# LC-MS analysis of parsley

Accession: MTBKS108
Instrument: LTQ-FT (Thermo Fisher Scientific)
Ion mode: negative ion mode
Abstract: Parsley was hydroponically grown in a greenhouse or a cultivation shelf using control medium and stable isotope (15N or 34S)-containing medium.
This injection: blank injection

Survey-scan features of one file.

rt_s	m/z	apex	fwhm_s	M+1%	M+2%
2443	613.8985	9.7e2	11	-	-
2451	581.5680	1.4e3	18	-	-
2451	649.9855	1.2e3	18	-	-
2451	736.6464	1.0e3	13	-	-
2451	552.4911	7.6e2	67	-	-
2453	480.4286	9.7e2	27	-	-
2464	613.8870	8.1e2	27	-	-
2464	736.6632	8.0e2	22	-	-
2467	649.9957	1.1e3	30	-	-
2475	581.5590	8.1e2	27	-	-
2475	649.9753	7.6e2	17	-	-
2475	526.1742	7.2e2	22	-	-
2481	650.0054	1.2e3	30	-	-
2481	480.4441	7.9e2	22	-	-
2481	552.5083	7.2e2	25	-	-
2484	613.8804	9.2e2	43	-	-
2489	581.5967	8.5e2	16	-	-
2489	650.0206	7.9e2	13	-	-
2491	690.6106	8.4e2	35	-	-
2494	581.5789	1.4e3	56	-	-
2494	526.1836	1.2e3	56	-	-
2494	736.6557	9.1e2	18	-	-
2494	1104.9742	7.9e2	21	-	-
2499	649.9966	1.2e3	21	-	-
2499	690.6249	7.8e2	52	-	-
2499	552.5000	7.2e2	59	-	-
2502	581.6061	1.3e3	21	-	-
2505	526.1928	1.3e3	32	-	-
2505	480.4386	9.6e2	35	-	-
2515	581.5988	1.2e3	16	-	-
2515	526.2087	1.1e3	19	-	-
2515	650.0218	1.1e3	20	-	-
2515	690.6429	7.9e2	26	-	-
2525	736.6797	8.6e2	30	-	-
2530	581.5788	1.3e3	37	-	-
2530	649.9972	1.2e3	22	-	-
2530	480.4371	9.4e2	30	-	-
2530	613.8880	8.7e2	43	-	-
2530	690.6247	7.9e2	42	-	-
2535	1104.9794	7.8e2	32	-	-
2540	581.5571	1.0e3	13	-	-
2540	526.1744	8.4e2	15	-	-
2548	650.0041	1.1e3	20	-	-
2548	1381.2091	9.2e2	33	-	-
2548	849.9948	7.1e2	41	-	-
2550	526.1932	1.2e3	37	-	-
2550	736.6667	9.4e2	66	-	-
2550	480.4412	8.9e2	40	-	-
2550	552.5069	7.9e2	51	-	-
2558	581.5587	1.3e3	18	-	-
2563	581.5682	1.3e3	24	-	-
2563	736.6433	8.3e2	28	-	-
2563	690.6048	8.1e2	20	-	-
2565	480.4227	9.0e2	21	-	-
2568	526.1766	1.3e3	20	-	-
2568	649.9820	1.2e3	20	-	-
2568	613.8674	8.7e2	23	-	-
2573	581.5760	1.4e3	53	-	-
2573	526.1844	1.2e3	21	-	-
2573	649.9940	1.2e3	43	-	-
2573	613.8798	9.0e2	24	-	-
2573	736.6548	7.8e2	24	-	-
2576	480.4299	8.9e2	52	-	-
2584	581.5938	9.5e2	24	-	-
2587	187.1166	9.0e2	13	-	-
2590	286.0383	1.4e3	18	-	-
2590	581.6092	8.2e2	30	-	-
2590	650.0336	8.2e2	18	-	-
2594	526.1889	1.3e3	27	-	-
2594	613.8859	9.9e2	24	-	-
2594	480.4350	9.7e2	38	-	-
2594	1381.2030	8.9e2	30	-	-
2594	690.6198	8.6e2	37	-	-
2594	552.4979	7.8e2	35	-	-
2598	187.1167	1.1e3	11	-	-
2598	690.6390	8.0e2	73	-	-
2600	736.6639	9.2e2	40	-	-
2603	581.5983	1.2e3	17	-	-
2605	650.0058	1.2e3	16	-	-
2605	480.4456	8.6e2	18	-	-
2605	613.8964	8.2e2	38	-	-
2605	552.5141	7.5e2	73	-	-
2611	526.1903	8.9e2	8	-	-
2619	526.2128	1.2e3	10	-	-
2619	650.0191	1.1e3	29	-	-
2619	480.4557	8.5e2	16	-	-
2619	736.6849	7.9e2	33	-	-
2619	1105.0141	7.5e2	30	-	-
2619	690.6503	7.3e2	22	-	-
2619	552.5227	7.2e2	16	-	-
2624	581.6115	9.5e2	25	-	-
2624	526.2208	8.1e2	19	-	-
2624	736.7002	7.8e2	29	-	-
2627	650.0096	1.1e3	19	-	-
2632	526.2079	1.1e3	73	-	-
2632	613.9061	7.9e2	65	-	-
2641	649.9930	1.1e3	30	-	-
2641	736.6549	7.5e2	25	-	-
2643	690.6170	7.7e2	22	-	-
2647	581.5559	1.2e3	12	-	-
2647	526.1860	1.2e3	19	-	-
2647	526.1708	1.1e3	12	-	-
2647	480.4182	9.7e2	17	-	-
2647	613.8650	8.3e2	17	-	-
2652	552.4993	7.3e2	73	-	-
2660	581.5772	1.1e3	13	-	-
2660	649.9990	1.0e3	23	-	-
2660	526.1904	1.0e3	11	-	-
2660	613.8853	8.4e2	38	-	-
2662	736.6646	8.1e2	25	-	-
2667	526.1876	7.6e2	12	-	-
2672	526.1706	1.3e3	15	-	-
2672	736.6329	7.6e2	13	-	-
2677	613.8855	9.8e2	36	-	-
2677	480.4330	9.5e2	43	-	-
2677	1104.9652	7.0e2	51	-	-
2680	649.9829	1.1e3	20	-	-
2680	613.8737	8.6e2	33	-	-
2680	690.6062	7.9e2	30	-	-
2682	581.5664	1.3e3	30	-	-
2682	743.4855	1.2e3	238	-	-
2682	526.1787	1.1e3	43	-	-
2682	480.4270	9.9e2	60	-	-
2698	526.2148	8.5e2	21	-	-
2705	480.4376	8.1e2	22	-	-
2708	581.6054	8.7e2	23	-	-
2710	736.6654	8.5e2	36	-	-
2710	690.6269	7.4e2	30	-	-
2713	581.5837	1.3e3	20	-	-
2713	526.1965	1.1e3	33	-	-
2715	736.6415	8.1e2	7	-	-
2720	613.9000	8.6e2	18	-	-
2723	581.5755	1.4e3	13	-	-
2723	526.1863	1.3e3	13	-	-
2723	649.9927	1.3e3	28	-	-
2723	480.4292	9.1e2	37	-	-
2731	650.0161	9.7e2	8	-	-
2736	526.1851	1.2e3	10	-	-
2736	552.4911	7.1e2	19	-	-
2741	581.5910	1.3e3	34	-	-
2741	650.0026	1.2e3	34	-	-
2741	526.2021	1.1e3	48	-	-
2741	552.5125	7.0e2	37	-	-
2744	581.5672	1.3e3	17	-	-
2744	649.9835	1.2e3	42	-	-
2744	526.1785	1.2e3	12	-	-
2744	736.6475	8.7e2	12	-	-
2744	613.8762	8.2e2	30	-	-
2744	563.1406	7.0e2	22	-	-
2750	480.4382	7.5e2	27	-	-
2752	480.4572	9.0e2	32	-	-
2755	736.6662	8.7e2	24	-	-
2755	690.6228	7.7e2	37	-	-
2760	581.5823	1.4e3	34	-	-
2760	613.8895	8.2e2	27	-	-
2762	1381.2139	9.3e2	27	-	-
2768	650.0263	1.1e3	38	-	-
2768	613.9001	9.7e2	27	-	-
2768	225.0623	7.0e2	19	-	-
2770	581.6010	1.5e3	23	-	-
2770	526.2104	1.4e3	14	-	-
2773	526.2191	7.5e2	28	-	-
2776	526.1823	7.7e2	16	-	-
2779	581.5727	1.2e3	14	-	-
2781	1381.2093	9.6e2	26	-	-
2784	736.6845	8.2e2	13	-	-
2784	211.0975	8.1e2	34	-	-
2787	526.2073	1.1e3	13	-	-
2787	480.4516	9.1e2	10	-	-
2787	613.9075	8.7e2	10	-	-
2787	211.0971	8.5e2	24	-	-
2789	650.0001	1.1e3	34	-	-
2791	581.5831	1.2e3	25	-	-
2791	211.0979	9.0e2	21	-	-
2791	613.8910	8.3e2	28	-	-
2794	480.4341	8.3e2	38	-	-
2797	581.5729	1.0e3	13	-	-
2797	526.1874	1.0e3	34	-	-
2797	649.9884	9.6e2	44	-	-
2797	1353.7481	7.3e2	20	71	28
2799	581.5631	1.2e3	20	-	-
2799	649.9801	1.1e3	20	-	-
2799	690.6085	7.9e2	22	-	-
2802	690.6282	7.4e2	45	-	-
2807	526.1782	1.1e3	22	-	-
2807	480.4253	7.7e2	20	-	-
2811	650.0174	1.1e3	15	-	-
2811	526.2071	1.1e3	17	-	-
2816	581.5856	1.3e3	25	-	-
2816	526.1967	1.2e3	51	-	-
2816	1381.2233	8.5e2	15	-	-
2816	613.8954	8.5e2	25	-	-
2816	1104.9847	7.5e2	43	-	-
2824	649.9923	1.2e3	10	-	-
2824	736.6545	8.1e2	16	-	-
2827	581.5759	1.3e3	13	-	-
2827	526.1882	1.1e3	10	-	-
2832	526.2043	1.1e3	13	-	-
2835	613.9033	8.6e2	18	-	-
2835	581.6015	7.0e2	34	-	-
